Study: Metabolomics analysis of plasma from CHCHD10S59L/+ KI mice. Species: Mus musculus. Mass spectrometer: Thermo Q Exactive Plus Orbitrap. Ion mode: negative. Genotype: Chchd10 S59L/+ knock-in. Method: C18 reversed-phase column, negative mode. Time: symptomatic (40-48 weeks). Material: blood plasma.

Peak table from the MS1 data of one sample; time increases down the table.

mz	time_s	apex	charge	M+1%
634.325	800	4.8e5	-	-
792.294	800	2.4e5	1	40
209.085	800	1.6e5	-	-
836.282	801	3.2e5	-	-
622.291	801	2.1e5	-	-
704.250	801	1.8e5	1	52
554.303	801	7.8e5	1	27
100.925	801	4.0e5	-	-
519.253	801	2.1e5	-	-
567.340	801	4.7e5	-	-
702.313	801	2.3e5	1	25
690.278	801	1.4e5	-	-
489.285	801	1.4e5	-	-
694.290	802	5.4e5	1	35
415.271	802	3.6e5	1	27
437.291	802	6.2e5	1	25
636.262	802	6.0e5	1	44
650.278	802	4.8e5	1	40
327.234	802	3.5e5	1	17
119.034	802	2.8e5	-	-
556.301	802	1.8e5	-	-
363.255	802	1.6e5	1	38
369.244	802	1.4e5	-	-
768.295	802	8.9e5	1	32
555.280	802	8.1e5	1	28
279.233	802	7.5e5	1	22
441.286	802	7.4e5	1	22
762.278	802	4.3e5	1	30
303.233	802	4.2e5	1	22
603.280	802	3.8e5	1	37
113.023	802	3.0e5	-	-
321.244	802	3.0e5	1	28
830.266	802	2.8e5	-	-
477.263	802	2.6e5	-	-
465.286	802	2.5e5	1	29
718.264	802	1.5e5	-	-
269.188	802	1.4e5	-	-
293.249	803	4.6e5	1	27
579.280	803	3.4e5	1	37
573.238	803	1.8e5	-	-
542.338	805	4.3e5	1	22
442.257	805	2.9e5	-	-
480.310	805	1.4e5	-	-
387.157	805	3.6e5	1	21
173.926	805	5.2e5	-	-
744.295	805	1.8e5	1	40
215.010	806	1.5e5	-	-
581.335	806	2.1e5	-	-
526.295	806	2.8e5	1	33
499.294	806	2.5e5	-	-
275.202	807	2.4e5	-	-
115.932	807	2.3e5	-	-
407.282	807	1.4e5	-	-
283.228	807	1.4e5	-	-
552.332	807	3.7e5	-	-
509.241	807	1.6e5	-	-
498.291	807	8.2e5	-	-
520.266	807	7.6e5	1	27
339.216	807	6.9e5	1	19
588.255	807	2.9e5	1	36
349.237	807	2.1e5	1	21
423.276	808	2.8e5	-	-
407.203	808	2.0e5	-	-
497.274	808	2.3e5	-	-
142.928	808	1.7e5	-	-
367.190	808	1.5e5	-	-
421.297	809	5.1e5	1	32
97.930	809	2.2e5	-	-
130.983	809	1.4e5	-	-
279.128	809	1.7e5	-	-
478.295	809	2.7e5	1	37
486.283	809	1.5e5	-	-
413.292	810	2.0e5	-	-
146.960	811	5.2e5	-	-
502.295	811	3.8e5	1	25
337.239	811	1.8e5	-	-
100.932	812	2.9e5	-	-
556.311	812	1.5e5	-	-
238.932	812	2.5e5	-	-
656.887	812	2.2e5	-	-
576.865	812	2.0e5	-	-
342.873	812	2.0e5	-	-
574.270	812	1.8e5	1	31
453.264	812	1.8e5	-	-
260.917	812	1.8e5	-	-
268.869	812	1.7e5	-	-
485.280	812	5.3e5	-	-
465.298	812	2.2e5	-	-
299.260	812	3.2e5	1	16
306.920	813	2.2e5	-	-
644.852	813	1.4e5	-	-
520.911	813	6.0e5	1	13
588.898	813	3.9e5	1	14
281.143	813	2.5e5	-	-
287.223	813	1.8e5	-	-
331.250	813	1.6e5	-	-
114.933	813	8.5e5	-	-
514.894	813	7.2e5	1	11
102.956	813	5.3e5	-	-
582.882	813	4.4e5	-	-
145.923	813	3.4e5	-	-
650.869	813	2.8e5	-	-
718.857	813	1.7e5	-	-
117.924	814	5.4e5	-	-
421.227	814	4.1e5	1	20
451.307	814	3.3e5	1	26
529.306	814	3.2e5	-	-
283.228	814	2.3e5	1	26
97.930	814	1.8e5	-	-
614.348	814	5.6e5	1	29
812.283	814	5.6e5	-	-
323.260	815	2.3e5	1	34
333.229	815	1.7e5	-	-
537.308	816	1.5e5	-	-
806.265	816	3.6e5	-	-
531.306	816	3.0e5	-	-
61.987	816	2.7e5	-	-
101.023	816	2.5e5	-	-
688.263	816	1.8e5	-	-
670.290	816	8.2e5	1	29
255.233	816	8.1e5	1	21
626.278	816	7.9e5	-	-
417.287	816	6.1e5	1	23
738.278	816	5.3e5	1	34
379.235	816	4.6e5	1	28
598.291	816	3.9e5	1	25
813.286	816	1.9e5	-	-
269.249	816	4.1e5	-	-
159.946	816	1.8e5	-	-
543.340	817	7.4e5	-	-
745.298	817	4.4e5	-	-
531.279	817	4.2e5	1	24
568.355	817	1.5e5	-	-
269.188	817	1.4e5	-	-
267.233	817	1.4e5	-	-
171.946	817	1.4e5	-	-
612.262	817	7.9e5	1	40
399.276	817	5.1e5	1	28
313.276	817	1.7e5	-	-
318.980	817	1.4e5	-	-
610.325	817	6.1e5	1	24
532.299	817	3.3e5	1	33
681.254	817	1.6e5	-	-
627.280	818	3.0e5	1	31
694.265	818	2.2e5	-	-
327.128	818	1.5e5	-	-
519.297	818	6.6e5	1	29
748.237	818	1.6e5	-	-
680.250	818	2.4e5	-	-
495.298	819	6.4e5	1	37
61.987	819	2.6e5	-	-
224.185	819	1.8e5	-	-
513.308	819	5.6e5	1	27
614.268	819	1.9e5	-	-
592.354	819	1.9e5	-	-
546.282	820	3.7e5	1	29
807.269	820	1.4e5	-	-
100.925	820	4.3e5	-	-
342.265	820	2.2e5	1	27
299.260	820	2.1e5	-	-
658.335	821	4.3e5	1	31
351.255	821	2.0e5	1	24
132.867	821	1.9e5	-	-
666.278	821	1.6e5	1	39
115.932	821	2.8e5	-	-
726.323	821	1.4e5	-	-
356.130	822	3.4e5	1	27
806.503	822	1.6e5	-	-
414.136	822	2.4e5	-	-
444.305	822	1.4e5	-	-
297.244	822	5.9e5	1	18
344.281	822	2.6e5	-	-
375.133	823	2.8e5	-	-
567.140	823	1.8e5	-	-
295.189	823	8.6e5	1	15
425.148	823	5.2e5	1	20
363.177	823	4.8e5	1	15
357.160	823	4.5e5	-	-
431.164	823	3.6e5	1	21
499.152	823	2.3e5	1	26
341.182	823	1.4e5	-	-
447.276	823	3.3e5	1	33
443.302	824	5.6e5	-	-
493.135	824	3.0e5	1	30
328.129	824	2.9e5	-	-
561.123	824	2.8e5	1	22
629.110	824	1.5e5	-	-
365.270	824	1.5e5	-	-
257.213	824	2.3e5	-	-
423.276	824	2.1e5	-	-
433.335	824	1.4e5	-	-
445.297	825	4.3e5	1	37
100.932	825	2.5e5	-	-
453.196	825	2.0e5	-	-
389.247	825	1.5e5	-	-
399.276	825	8.5e5	1	22
313.239	825	2.9e5	1	28
447.144	825	1.5e5	-	-
435.312	826	7.7e5	1	29
372.902	826	2.3e5	-	-
339.233	826	1.7e5	-	-
503.301	826	1.5e5	-	-
650.869	826	2.7e5	-	-
508.877	826	1.9e5	-	-
718.857	826	1.7e5	-	-
100.925	826	4.5e5	-	-
401.143	827	3.3e5	1	24
505.181	827	1.7e5	-	-
387.145	827	1.4e5	-	-
436.284	827	5.8e5	1	31
341.270	827	2.9e5	-	-
528.311	827	1.5e5	-	-
285.244	828	8.7e5	1	18
437.193	828	3.8e5	-	-
549.169	828	2.4e5	-	-
431.176	828	1.8e5	-	-
353.232	828	1.8e5	-	-
479.279	828	1.6e5	1	35
413.193	828	5.8e5	1	23
281.249	828	3.9e5	1	22
407.176	828	3.9e5	1	25
475.163	828	3.1e5	1	19
557.295	828	2.5e5	-	-
295.265	828	2.0e5	1	23
611.139	828	1.8e5	1	31
381.265	828	1.6e5	1	40
481.180	828	3.0e5	1	26
345.205	828	7.5e5	1	25
325.218	828	2.3e5	1	29
419.302	829	2.4e5	1	41
543.151	829	1.8e5	1	34
437.328	829	1.5e5	-	-
770.310	829	6.9e5	-	-
703.326	829	5.6e5	1	25
335.260	829	3.9e5	1	23
406.146	829	2.6e5	1	30
506.325	829	4.7e5	-	-
652.294	829	3.3e5	1	45
407.283	829	1.4e5	1	34
556.318	830	4.3e5	-	-
638.278	830	3.5e5	1	45
346.178	830	3.1e5	1	27
558.316	830	1.4e5	-	-
632.334	830	2.5e5	1	45
312.255	830	2.4e5	1	19
696.305	831	4.1e5	1	29
764.293	831	2.5e5	-	-
767.244	831	2.1e5	1	46
832.281	831	1.9e5	-	-
624.306	831	1.6e5	1	48
507.329	831	1.6e5	-	-
838.298	831	2.9e5	1	34
771.314	831	2.7e5	-	-
440.889	832	2.3e5	-	-
134.894	832	2.7e5	-	-
146.960	832	4.6e5	-	-
171.102	832	2.0e5	-	-
142.928	832	1.5e5	-	-
173.925	833	4.5e5	-	-
421.297	833	2.8e5	1	25
325.148	833	1.8e5	-	-
497.397	833	4.6e5	1	27
100.932	833	2.6e5	-	-
391.288	834	5.6e5	-	-
583.343	834	5.3e5	1	39
413.307	834	2.0e5	1	27
326.271	834	1.9e5	1	23
435.186	835	1.8e5	-	-
166.924	835	1.4e5	-	-
529.282	835	4.4e5	1	39
367.198	835	1.8e5	-	-
299.223	835	1.6e5	-	-
457.181	835	8.8e5	1	24
525.168	835	5.6e5	1	25
401.148	835	4.2e5	1	23
665.400	835	2.3e5	-	-
659.383	835	2.3e5	1	44
733.388	835	1.8e5	1	34
398.141	835	1.7e5	-	-
727.370	835	1.6e5	-	-
451.163	836	7.9e5	1	23
529.425	836	1.8e5	1	32
661.143	836	1.8e5	1	31
157.086	836	1.7e5	-	-
597.412	836	3.1e5	1	30
279.128	836	2.0e5	-	-
297.244	836	4.3e5	-	-
593.155	836	3.3e5	1	28
440.151	836	2.6e5	1	30
591.395	836	2.1e5	1	49
519.151	836	4.7e5	-	-
655.126	836	2.2e5	-	-
587.139	837	3.5e5	1	33
723.114	837	1.5e5	-	-
449.328	837	5.3e5	1	32
462.300	837	3.3e5	1	33
524.337	837	1.4e5	-	-
616.363	838	2.0e5	-	-
437.328	838	1.4e5	-	-
382.146	839	4.1e5	1	21
114.989	839	2.4e5	-	-
307.159	839	1.5e5	-	-
351.149	839	3.2e5	-	-
101.923	839	2.5e5	-	-
380.190	839	1.8e5	-	-
453.927	839	1.5e5	-	-
100.925	839	8.8e5	-	-
241.217	839	5.5e5	1	13
375.276	839	4.2e5	1	15
133.923	839	3.6e5	-	-
110.975	839	3.1e5	-	-
379.922	839	1.7e5	-	-
323.190	839	1.7e5	-	-
309.205	839	1.4e5	-	-
146.960	840	5.7e5	-	-
100.932	840	5.6e5	-	-
173.926	840	3.9e5	-	-
396.892	840	3.7e5	-	-
362.942	840	3.3e5	1	25
429.195	840	2.7e5	1	36
365.247	840	2.1e5	-	-
417.341	840	2.0e5	1	34
536.389	840	1.6e5	-	-
442.895	840	1.5e5	-	-
132.941	840	7.3e5	-	-
97.930	840	4.4e5	-	-
61.987	840	4.1e5	-	-
644.852	840	2.4e5	-	-
401.310	840	1.5e5	-	-
398.887	840	1.4e5	-	-
101.060	840	1.4e5	-	-
327.127	840	1.4e5	-	-
134.894	840	5.7e5	-	-
508.877	840	3.2e5	-	-
317.952	840	2.8e5	1	32
549.402	840	2.2e5	1	40
724.874	840	2.0e5	-	-
149.027	840	1.6e5	-	-
238.072	840	1.4e5	-	-
311.935	840	1.4e5	-	-
588.899	840	8.0e5	-	-
582.882	840	6.7e5	1	13
650.869	840	5.3e5	-	-
304.914	840	4.9e5	-	-
656.886	840	3.9e5	-	-
440.890	840	3.7e5	-	-
718.857	840	3.2e5	-	-
328.904	840	2.9e5	-	-
327.164	840	2.9e5	-	-
372.902	840	2.9e5	-	-
489.363	840	2.6e5	1	35
370.146	840	2.0e5	-	-
712.840	840	1.9e5	-	-
136.891	840	1.5e5	-	-
145.923	841	3.5e5	-	-
142.928	841	1.7e5	-	-
194.924	841	1.6e5	-	-
622.335	841	2.1e5	-	-
664.421	841	2.1e5	1	40
288.937	841	1.5e5	-	-
401.164	841	1.4e5	-	-
118.926	842	6.0e5	-	-
401.291	842	5.4e5	1	23
417.263	842	4.5e5	-	-
187.941	842	2.2e5	-	-
146.997	842	2.1e5	-	-
485.251	842	1.9e5	1	28
392.291	842	1.4e5	-	-
226.966	842	5.0e5	1	17
299.260	842	3.3e5	1	22
294.954	842	3.2e5	1	21
576.865	842	2.6e5	-	-
306.920	842	2.3e5	-	-
357.265	842	2.1e5	1	26
786.845	842	1.6e5	-	-
90.932	842	3.0e5	-	-
786.235	842	1.4e5	-	-
443.302	843	1.4e5	1	39
718.248	843	2.8e5	-	-
651.264	843	1.7e5	-	-
315.233	844	2.7e5	1	27
650.260	844	5.6e5	-	-
334.907	844	1.8e5	-	-
268.869	844	1.5e5	-	-
473.313	845	8.0e5	1	27
241.217	845	2.7e5	1	21
507.151	845	2.1e5	-	-
575.139	845	1.8e5	1	44
246.887	845	1.7e5	-	-
370.146	845	1.5e5	-	-
271.228	845	4.4e5	-	-
341.143	845	3.2e5	1	22
114.989	845	2.1e5	-	-
371.176	845	2.0e5	-	-
342.873	845	1.9e5	-	-
377.193	845	1.7e5	-	-
643.127	845	1.6e5	-	-
309.205	845	1.5e5	-	-
513.168	845	1.5e5	-	-
711.113	845	1.4e5	-	-
